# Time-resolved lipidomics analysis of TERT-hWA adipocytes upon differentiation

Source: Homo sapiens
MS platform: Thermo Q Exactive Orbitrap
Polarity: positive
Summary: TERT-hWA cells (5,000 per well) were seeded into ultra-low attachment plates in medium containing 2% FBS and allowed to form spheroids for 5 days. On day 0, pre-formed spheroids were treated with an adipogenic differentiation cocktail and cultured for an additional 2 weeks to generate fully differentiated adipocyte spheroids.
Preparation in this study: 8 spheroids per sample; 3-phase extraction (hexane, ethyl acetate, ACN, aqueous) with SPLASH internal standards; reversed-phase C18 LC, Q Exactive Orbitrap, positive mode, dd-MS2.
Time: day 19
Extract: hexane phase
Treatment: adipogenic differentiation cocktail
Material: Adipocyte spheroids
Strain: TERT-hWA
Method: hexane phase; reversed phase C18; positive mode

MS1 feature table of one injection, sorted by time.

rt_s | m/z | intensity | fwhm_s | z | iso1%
19 | 294.2070 | 1.1e4 | 27 | - | -
22 | 286.1654 | 9.7e3 | 16 | - | -
22 | 524.7697 | 9.4e3 | 22 | - | -
25 | 346.8408 | 1.0e4 | 16 | - | -
25 | 609.3801 | 8.5e3 | 22 | - | -
27 | 421.3179 | 1.3e4 | 16 | - | -
27 | 452.7830 | 9.5e3 | 24 | - | -
33 | 364.2339 | 1.2e4 | 16 | - | -
33 | 428.8382 | 1.1e4 | 16 | - | -
33 | 394.2595 | 1.1e4 | 22 | - | -
33 | 378.3220 | 9.8e3 | 22 | - | -
33 | 301.2935 | 9.3e3 | 24 | - | -
33 | 322.2594 | 8.7e3 | 16 | - | -
33 | 253.1436 | 8.6e3 | 11 | - | -
36 | 271.1156 | 8.8e3 | 27 | - | -
36 | 293.2106 | 8.5e3 | 22 | - | -
46 | 474.2916 | 2.4e5 | 11 | - | -
46 | 282.1719 | 2.0e5 | 11 | - | -
46 | 342.8692 | 8.2e4 | 16 | - | -
49 | 416.2859 | 2.7e5 | 11 | - | -
49 | 266.1599 | 2.5e5 | 13 | - | -
49 | 310.1554 | 2.3e5 | 8 | - | -
49 | 255.2433 | 2.0e5 | 8 | - | -
49 | 310.2050 | 2.0e5 | 16 | - | -
49 | 296.1703 | 1.8e5 | 8 | - | -
49 | 296.1895 | 1.7e5 | 16 | - | -
49 | 270.9780 | 1.6e5 | 8 | - | -
49 | 460.3118 | 1.5e5 | 11 | - | -
49 | 257.2226 | 1.3e5 | 11 | - | -
49 | 356.2098 | 1.3e5 | 11 | - | -
49 | 504.3381 | 1.0e5 | 11 | - | -
49 | 383.2048 | 9.2e4 | 19 | - | -
49 | 259.1522 | 7.3e4 | 13 | - | -
49 | 276.1809 | 7.3e4 | 30 | - | -
49 | 272.9448 | 7.0e4 | 16 | - | -
49 | 257.1364 | 6.9e4 | 13 | - | -
52 | 296.2072 | 2.6e5 | 11 | - | -
52 | 348.1420 | 2.6e5 | 11 | - | -
52 | 400.2546 | 2.5e5 | 11 | - | -
52 | 309.2273 | 2.5e5 | 11 | - | -
52 | 281.1712 | 2.3e5 | 16 | - | -
52 | 260.1860 | 2.2e5 | 13 | - | -
52 | 252.1809 | 2.2e5 | 11 | - | -
52 | 326.1809 | 2.2e5 | 11 | - | -
52 | 295.1518 | 2.1e5 | 8 | - | -
52 | 370.2440 | 2.0e5 | 11 | - | -
52 | 288.2173 | 1.9e5 | 16 | - | -
52 | 318.2277 | 1.8e5 | 19 | - | -
52 | 356.1920 | 1.7e5 | 13 | - | -
52 | 326.2538 | 1.6e5 | 16 | - | -
52 | 399.2508 | 1.6e5 | 13 | - | -
52 | 253.2277 | 1.5e5 | 11 | - | -
52 | 310.1865 | 1.5e5 | 13 | - | -
52 | 325.1997 | 1.2e5 | 11 | - | -
52 | 269.1370 | 1.2e5 | 19 | - | -
52 | 278.1965 | 1.2e5 | 16 | - | -
52 | 295.2118 | 1.2e5 | 13 | - | -
52 | 304.2122 | 1.0e5 | 27 | - | -
52 | 260.1497 | 9.7e4 | 21 | - | -
52 | 282.2277 | 8.3e4 | 16 | - | -
52 | 320.2437 | 8.2e4 | 16 | - | -
52 | 272.1859 | 7.8e4 | 27 | - | -
52 | 324.2380 | 7.6e4 | 16 | - | -
52 | 276.2173 | 7.2e4 | 13 | - | -
52 | 288.1808 | 6.2e4 | 21 | - | -
52 | 324.2024 | 5.8e4 | 13 | - | -
52 | 354.2488 | 5.7e4 | 21 | - | -
52 | 294.1916 | 5.6e4 | 19 | - | -
52 | 280.1757 | 5.4e4 | 16 | - | -
52 | 336.2383 | 5.1e4 | 21 | - | -
52 | 340.9321 | 4.1e4 | 19 | - | -
54 | 277.1286 | 3.0e5 | 11 | - | -
54 | 278.1602 | 2.1e5 | 11 | - | -
54 | 302.1597 | 1.6e5 | 11 | - | -
54 | 310.2227 | 1.6e5 | 16 | - | -
54 | 299.1105 | 1.5e5 | 13 | - | -
54 | 293.1963 | 1.4e5 | 16 | - | -
54 | 443.2335 | 1.3e5 | 11 | - | -
54 | 294.1549 | 1.2e5 | 11 | - | -
54 | 272.2224 | 1.1e5 | 19 | - | -
54 | 350.2541 | 9.2e4 | 11 | - | -
54 | 262.1652 | 7.4e4 | 27 | - | -
54 | 308.2072 | 7.2e4 | 21 | - | -
54 | 300.2781 | 7.1e4 | 22 | - | -
54 | 258.2067 | 6.7e4 | 21 | - | -
54 | 338.2538 | 6.5e4 | 19 | - | -
54 | 337.1986 | 6.5e4 | 11 | - | -
54 | 327.1783 | 6.3e4 | 11 | - | -
54 | 284.9615 | 3.9e4 | 30 | - | -
57 | 400.3063 | 2.7e5 | 11 | - | -
57 | 330.1914 | 2.0e5 | 11 | - | -
57 | 307.1879 | 9.6e4 | 11 | - | -
57 | 290.1966 | 9.0e4 | 21 | - | -
57 | 360.2749 | 8.4e4 | 11 | - | -
57 | 294.2279 | 8.0e4 | 21 | - | -
57 | 292.1757 | 5.9e4 | 11 | - | -
57 | 372.2748 | 5.8e4 | 11 | - | -
57 | 320.2071 | 5.5e4 | 30 | - | -
57 | 337.2336 | 4.7e4 | 11 | - | -
57 | 274.1650 | 4.6e4 | 30 | - | -
57 | 374.2179 | 4.1e4 | 16 | - | -
57 | 306.1915 | 4.1e4 | 24 | - | -
57 | 286.1651 | 3.5e4 | 35 | - | -
60 | 362.2903 | 2.4e5 | 8 | - | -
60 | 294.2642 | 2.1e5 | 11 | - | -
60 | 346.2591 | 1.5e5 | 11 | - | -
60 | 304.1763 | 1.4e5 | 11 | - | -
60 | 300.2536 | 1.3e5 | 11 | - | -
60 | 376.0603 | 1.3e5 | 11 | - | -
60 | 332.2434 | 1.2e5 | 11 | - | -
60 | 299.1831 | 1.2e5 | 8 | - | -
60 | 302.2329 | 1.0e5 | 22 | - | -
60 | 256.1908 | 1.0e5 | 13 | - | -
60 | 374.2904 | 1.0e5 | 11 | - | -
60 | 316.2486 | 9.4e4 | 37 | - | -
60 | 344.2435 | 7.4e4 | 14 | - | -
60 | 344.2798 | 7.4e4 | 11 | - | -
60 | 386.2543 | 7.1e4 | 21 | - | -
60 | 376.2334 | 7.0e4 | 13 | - | -
60 | 284.2224 | 6.6e4 | 24 | - | -
60 | 334.2591 | 6.5e4 | 11 | - | -
60 | 332.2067 | 5.7e4 | 30 | - | -
60 | 346.2228 | 5.5e4 | 30 | - | -
60 | 338.2326 | 5.4e4 | 19 | - | -
60 | 298.2378 | 5.3e4 | 8 | - | -
60 | 360.2382 | 5.2e4 | 24 | - | -
60 | 350.2178 | 5.1e4 | 24 | - | -
60 | 342.1915 | 5.1e4 | 13 | - | -
60 | 270.2066 | 4.5e4 | 24 | - | -
60 | 342.2640 | 4.4e4 | 16 | - | -
60 | 362.2174 | 4.2e4 | 16 | - | -
60 | 388.2695 | 3.6e4 | 45 | - | -
60 | 360.2010 | 3.5e4 | 16 | - | -
60 | 390.2493 | 3.4e4 | 22 | - | -
60 | 282.2072 | 3.4e4 | 27 | - | -
60 | 326.2689 | 2.9e4 | 19 | - | -
62 | 266.2329 | 1.8e5 | 14 | - | -
62 | 331.0024 | 1.6e5 | 11 | - | -
62 | 330.2641 | 1.2e5 | 13 | - | -
62 | 290.2844 | 8.7e4 | 13 | - | -
62 | 311.1855 | 8.1e4 | 16 | - | -
62 | 358.2953 | 7.7e4 | 11 | - | -
62 | 308.7628 | 6.8e4 | 24 | - | -
62 | 253.1435 | 6.0e4 | 22 | - | -
62 | 297.1690 | 5.4e4 | 24 | - | -
62 | 288.2536 | 5.2e4 | 21 | - | -
62 | 250.2096 | 4.0e4 | 11 | - | -
62 | 266.1390 | 3.9e4 | 27 | - | -
62 | 313.2370 | 3.8e4 | 11 | - | -
62 | 251.1281 | 3.1e4 | 48 | - | -
62 | 368.7185 | 2.6e4 | 29 | - | -
62 | 335.2209 | 2.3e4 | 27 | - | -
65 | 318.1914 | 1.7e5 | 11 | - | -
65 | 324.7352 | 7.7e4 | 24 | - | -
65 | 266.7765 | 4.4e4 | 29 | - | -
65 | 250.8042 | 4.3e4 | 32 | - | -
65 | 310.7597 | 4.0e4 | 21 | - | -
65 | 306.7658 | 3.8e4 | 24 | - | -
65 | 264.7796 | 3.7e4 | 27 | - | -
65 | 291.8307 | 3.4e4 | 24 | - | -
65 | 366.7216 | 3.3e4 | 27 | - | -
65 | 396.7554 | 2.6e4 | 112 | - | -
65 | 324.2748 | 2.4e4 | 51 | - | -
65 | 426.7808 | 2.3e4 | 37 | - | -
65 | 313.2739 | 1.9e4 | 32 | - | -
68 | 382.6940 | 6.4e4 | 27 | - | -
68 | 322.7383 | 5.0e4 | 24 | - | -
68 | 384.6912 | 4.8e4 | 27 | - | -
68 | 326.7323 | 4.7e4 | 29 | - | -
68 | 283.1442 | 4.5e4 | 11 | - | -
68 | 380.6970 | 3.5e4 | 21 | - | -
68 | 368.8222 | 3.2e4 | 56 | - | -
68 | 442.6502 | 3.1e4 | 24 | - | -
68 | 252.8012 | 2.6e4 | 35 | - | -
68 | 307.8031 | 2.1e4 | 27 | - | -
68 | 514.6703 | 2.0e4 | 29 | - | -
68 | 305.8062 | 1.9e4 | 16 | - | -
68 | 500.6088 | 1.7e4 | 13 | - | -
71 | 376.2699 | 1.2e5 | 21 | - | -
71 | 274.2016 | 1.0e5 | 35 | - | -
71 | 372.2385 | 8.4e4 | 24 | - | -
71 | 286.2017 | 6.8e4 | 40 | - | -
71 | 398.7523 | 4.1e4 | 80 | - | -
71 | 456.7112 | 3.5e4 | 59 | - | -
71 | 424.6804 | 3.0e4 | 32 | - | -
71 | 426.6775 | 3.0e4 | 24 | - | -
71 | 406.7113 | 2.2e4 | 51 | - | -
71 | 444.6472 | 2.0e4 | 11 | - | -
71 | 328.7294 | 1.7e4 | 13 | - | -
73 | 342.2279 | 2.1e5 | 11 | - | -
73 | 328.1335 | 1.7e5 | 11 | - | -
73 | 351.2493 | 1.6e5 | 8 | - | -
73 | 370.2593 | 1.5e5 | 13 | - | -
73 | 314.2329 | 1.1e5 | 13 | - | -
73 | 269.1750 | 9.9e4 | 13 | - | -
73 | 400.2699 | 8.8e4 | 27 | 1 | 25
73 | 314.7797 | 5.4e4 | 45 | - | -
73 | 254.8239 | 4.2e4 | 48 | - | -
73 | 284.8497 | 3.2e4 | 129 | - | -
73 | 258.8182 | 3.1e4 | 35 | - | -
73 | 466.6670 | 2.4e4 | 59 | - | -
73 | 526.6227 | 1.5e4 | 16 | - | -
76 | 315.1361 | 6.6e4 | 11 | - | -
76 | 282.8350 | 6.1e4 | 290 | - | -
76 | 312.7827 | 3.5e4 | 45 | - | -
76 | 732.5479 | 2.9e4 | 19 | - | -
76 | 408.7082 | 2.8e4 | 51 | - | -
76 | 482.6392 | 2.0e4 | 19 | - | -
76 | 350.2545 | 1.6e4 | 11 | - | -
78 | 300.2172 | 2.4e5 | 11 | 1 | 20
78 | 283.1907 | 1.4e5 | 11 | - | -
78 | 328.2485 | 1.3e5 | 11 | - | -
78 | 256.8210 | 6.4e4 | 45 | - | -
78 | 402.2856 | 6.4e4 | 13 | - | -
78 | 316.7768 | 3.3e4 | 48 | - | -
78 | 286.9490 | 2.6e4 | 107 | - | -
78 | 293.2110 | 2.5e4 | 81 | - | -
78 | 306.2641 | 2.5e4 | 43 | - | -
78 | 790.5892 | 2.4e4 | 13 | - | -
78 | 379.2526 | 2.1e4 | 13 | - | -
78 | 430.6977 | 1.7e4 | 27 | - | -
78 | 347.8112 | 1.5e4 | 13 | - | -
81 | 323.2220 | 2.8e5 | 11 | - | -
81 | 368.2800 | 2.0e5 | 11 | 1 | 25
81 | 316.2122 | 1.3e5 | 11 | - | -
81 | 299.1758 | 6.9e4 | 16 | - | -
81 | 368.2436 | 4.9e4 | 13 | - | -
81 | 265.1803 | 4.1e4 | 19 | - | -
81 | 364.3060 | 3.6e4 | 19 | - | -
81 | 292.1504 | 3.5e4 | 88 | - | -
81 | 372.7384 | 2.3e4 | 43 | - | -
81 | 464.6700 | 1.7e4 | 37 | - | -
81 | 287.2005 | 1.5e4 | 29 | - | -
84 | 356.2435 | 2.8e5 | 13 | 1 | 22
84 | 334.2228 | 1.2e5 | 11 | - | -
84 | 273.8614 | 5.0e4 | 94 | - | -
84 | 362.2540 | 4.5e4 | 13 | - | -
84 | 290.7936 | 4.0e4 | 89 | - | -
84 | 342.1700 | 2.1e4 | 11 | - | -
84 | 428.1991 | 1.9e4 | 21 | - | -
86 | 370.2018 | 1.6e5 | 16 | - | -
86 | 325.1438 | 1.3e5 | 13 | - | -
86 | 340.7935 | 5.1e4 | 145 | - | -
86 | 350.7495 | 3.2e4 | 69 | - | -
86 | 422.7697 | 2.6e4 | 112 | - | -
86 | 328.8202 | 2.2e4 | 102 | - | -
86 | 400.7496 | 2.0e4 | 40 | - | -
86 | 462.1473 | 1.6e4 | 19 | - | -
86 | 565.3544 | 1.6e4 | 24 | - | -
86 | 408.3324 | 1.5e4 | 35 | - | -
86 | 521.3277 | 1.5e4 | 21 | - | -
86 | 278.1965 | 1.5e4 | 37 | - | -
86 | 392.2651 | 1.4e4 | 21 | - | -
89 | 384.2749 | 2.9e5 | 19 | 1 | 23
89 | 378.3007 | 1.8e5 | 8 | - | -
89 | 350.2693 | 1.4e5 | 11 | - | -
89 | 308.2224 | 9.7e4 | 11 | - | -
89 | 280.8380 | 8.9e4 | 346 | - | -
89 | 338.7966 | 6.0e4 | 131 | - | -
89 | 302.1541 | 3.9e4 | 11 | - | -
89 | 268.8647 | 2.9e4 | 150 | - | -
89 | 361.1990 | 2.8e4 | 11 | - | -
89 | 292.7908 | 2.5e4 | 75 | - | -
89 | 428.3014 | 2.2e4 | 59 | - | -
89 | 342.8083 | 2.1e4 | 43 | - | -
89 | 275.1242 | 2.0e4 | 35 | - | -
89 | 401.4107 | 1.5e4 | 27 | - | -
89 | 280.1912 | 1.4e4 | 27 | - | -
92 | 382.2593 | 2.9e5 | 11 | - | -
92 | 337.2012 | 1.5e5 | 11 | - | -
92 | 345.1467 | 1.1e5 | 8 | - | -
92 | 390.2046 | 1.0e5 | 8 | - | -
92 | 366.2645 | 4.7e4 | 13 | - | -
92 | 327.2168 | 2.1e4 | 13 | - | -
92 | 326.8231 | 2.0e4 | 83 | - | -
92 | 352.7843 | 2.0e4 | 59 | - | -
92 | 274.2744 | 1.2e4 | 21 | - | -
94 | 354.2279 | 1.4e5 | 11 | - | -
94 | 325.2012 | 9.0e4 | 13 | - | -
94 | 289.1779 | 6.4e4 | 13 | - | -
94 | 368.3163 | 2.2e4 | 16 | - | -
94 | 322.8117 | 1.7e4 | 19 | - | -
97 | 335.1256 | 2.1e5 | 13 | - | -
97 | 340.2851 | 3.5e4 | 13 | - | -
97 | 265.2166 | 3.1e4 | 35 | - | -
97 | 430.3170 | 2.8e4 | 30 | - | -
97 | 358.7811 | 1.6e4 | 51 | - | -
100 | 529.3830 | 9.2e4 | 14 | 2 | 53
100 | 551.3959 | 5.1e4 | 19 | - | -
100 | 351.0998 | 3.8e4 | 11 | - | -
100 | 382.8375 | 2.0e4 | 70 | - | -
102 | 344.7930 | 1.4e4 | 16 | - | -
102 | 394.8106 | 1.4e4 | 21 | - | -
105 | 485.3567 | 1.8e5 | 16 | 2 | 53
105 | 507.3699 | 1.4e5 | 16 | 2 | 55
105 | 269.2112 | 9.3e4 | 13 | - | -
105 | 426.3067 | 3.1e4 | 13 | - | -
105 | 251.7336 | 2.7e4 | 13 | - | -
105 | 410.7826 | 1.3e4 | 32 | - | -
108 | 463.3434 | 2.5e5 | 16 | 2 | 49
108 | 312.2302 | 2.1e5 | 13 | - | -
108 | 492.3173 | 1.1e5 | 11 | - | -
108 | 441.2871 | 7.7e4 | 11 | - | -
108 | 464.2864 | 7.4e4 | 11 | - | -
108 | 908.6524 | 6.8e4 | 16 | 1 | 54
108 | 746.5268 | 3.1e4 | 16 | - | -
108 | 790.5532 | 2.0e4 | 11 | - | -
108 | 324.2018 | 1.9e4 | 62 | - | -
111 | 330.2195 | 1.1e5 | 13 | 1 | 17
111 | 864.6264 | 1.0e5 | 13 | 1 | 54
111 | 304.2632 | 8.0e4 | 8 | - | -
111 | 702.5005 | 5.7e4 | 16 | 1 | 29
111 | 317.1153 | 4.5e4 | 11 | - | -
111 | 352.2485 | 3.5e4 | 21 | - | -
111 | 354.2644 | 2.9e4 | 40 | - | -
111 | 491.3752 | 2.0e4 | 11 | - | -
111 | 302.2693 | 2.0e4 | 43 | - | -
111 | 394.2592 | 1.7e4 | 53 | - | -
111 | 406.8363 | 1.6e4 | 22 | - | -
113 | 419.3171 | 2.8e5 | 13 | 2 | 47
113 | 259.1907 | 2.5e5 | 11 | - | -
113 | 444.3093 | 2.3e5 | 11 | - | -
113 | 820.6001 | 2.2e5 | 13 | 1 | 48
113 | 658.4745 | 8.5e4 | 16 | 1 | 36
113 | 318.2430 | 4.4e4 | 13 | - | -
113 | 336.8517 | 3.1e4 | 201 | - | -
113 | 352.8374 | 1.7e4 | 38 | - | -
116 | 386.2906 | 1.5e5 | 16 | 1 | 27
116 | 614.4482 | 1.1e5 | 19 | 1 | 32
116 | 273.1850 | 8.0e4 | 13 | - | -
116 | 397.3041 | 7.4e4 | 13 | 2 | 32
116 | 336.1957 | 6.2e4 | 13 | - | -
116 | 396.3326 | 2.5e4 | 16 | - | -
116 | 440.3596 | 1.9e4 | 13 | - | -
116 | 532.3851 | 1.8e4 | 13 | - | -
116 | 390.7994 | 1.5e4 | 16 | - | -
116 | 388.3425 | 1.5e4 | 40 | - | -
119 | 488.3587 | 3.2e4 | 22 | - | -
119 | 520.3334 | 1.8e4 | 13 | - | -
121 | 570.4221 | 1.7e5 | 19 | 1 | 33
121 | 766.5315 | 4.9e4 | 13 | - | -
121 | 444.3322 | 4.1e4 | 24 | - | -
121 | 277.2162 | 2.0e4 | 30 | - | -
121 | 402.3584 | 1.9e4 | 43 | - | -
124 | 526.3958 | 2.1e5 | 16 | 1 | 31
124 | 722.5053 | 8.8e4 | 16 | 1 | 43
124 | 400.3069 | 4.0e4 | 19 | - | -
124 | 293.1745 | 3.2e4 | 22 | - | -
124 | 310.2379 | 2.5e4 | 11 | - | -
124 | 672.5266 | 2.4e4 | 16 | - | -
124 | 510.4007 | 2.1e4 | 11 | - | -
127 | 482.3694 | 2.9e5 | 16 | 1 | 28
127 | 312.2534 | 1.6e5 | 13 | - | -
127 | 678.4794 | 1.6e5 | 16 | 1 | 43
127 | 476.3074 | 2.0e4 | 21 | - | -
127 | 338.8488 | 2.0e4 | 123 | - | -
127 | 340.2122 | 1.7e4 | 30 | - | -
127 | 299.3505 | 1.5e4 | 56 | - | -
127 | 412.3062 | 1.5e4 | 19 | - | -
129 | 438.3431 | 2.8e5 | 19 | 1 | 23
129 | 434.1702 | 1.7e5 | 27 | 1 | 26
129 | 374.2902 | 7.2e4 | 14 | - | -
129 | 466.3746 | 5.3e4 | 19 | - | -
129 | 406.1388 | 4.3e4 | 24 | - | -
129 | 280.8905 | 3.1e4 | 188 | - | -
129 | 411.0942 | 3.1e4 | 24 | - | -
129 | 390.2854 | 3.0e4 | 24 | - | -
129 | 338.2328 | 2.3e4 | 11 | - | -
129 | 270.8616 | 1.9e4 | 65 | - | -
129 | 298.2378 | 1.7e4 | 32 | - | -
129 | 396.8076 | 1.6e4 | 30 | - | -
132 | 394.3167 | 2.5e5 | 19 | 1 | 23
132 | 368.2798 | 1.8e5 | 11 | - | -
132 | 340.2485 | 1.3e5 | 11 | - | -
132 | 389.1121 | 1.1e5 | 27 | 1 | 30
132 | 267.1595 | 4.7e4 | 27 | - | -
132 | 297.0827 | 3.7e4 | 22 | - | -
132 | 388.2695 | 3.2e4 | 16 | - | -
132 | 278.2693 | 2.4e4 | 126 | - | -
132 | 384.3110 | 2.3e4 | 22 | - | -
132 | 404.8205 | 2.2e4 | 233 | - | -
132 | 542.4271 | 2.0e4 | 11 | - | -
135 | 422.3480 | 1.5e5 | 19 | 1 | 23
135 | 516.3540 | 2.6e4 | 16 | - | -
135 | 498.4006 | 2.5e4 | 27 | - | -
135 | 275.1242 | 1.6e4 | 54 | - | -
135 | 272.9444 | 1.6e4 | 27 | - | -
135 | 285.9642 | 1.5e4 | 59 | - | -
135 | 399.2718 | 1.5e4 | 11 | - | -
135 | 301.2933 | 1.5e4 | 27 | - | -
138 | 378.3216 | 1.7e5 | 19 | 1 | 20
138 | 425.2149 | 1.6e5 | 11 | - | -
138 | 294.8660 | 7.4e4 | 231 | - | -
138 | 350.2904 | 7.2e4 | 19 | - | -
138 | 325.2369 | 5.7e4 | 11 | - | -
138 | 279.1957 | 3.8e4 | 22 | - | -
138 | 420.2596 | 3.5e4 | 11 | - | -
138 | 355.2452 | 2.5e4 | 11 | - | -
138 | 587.3670 | 2.2e4 | 40 | - | -
138 | 256.3001 | 1.7e4 | 32 | - | -
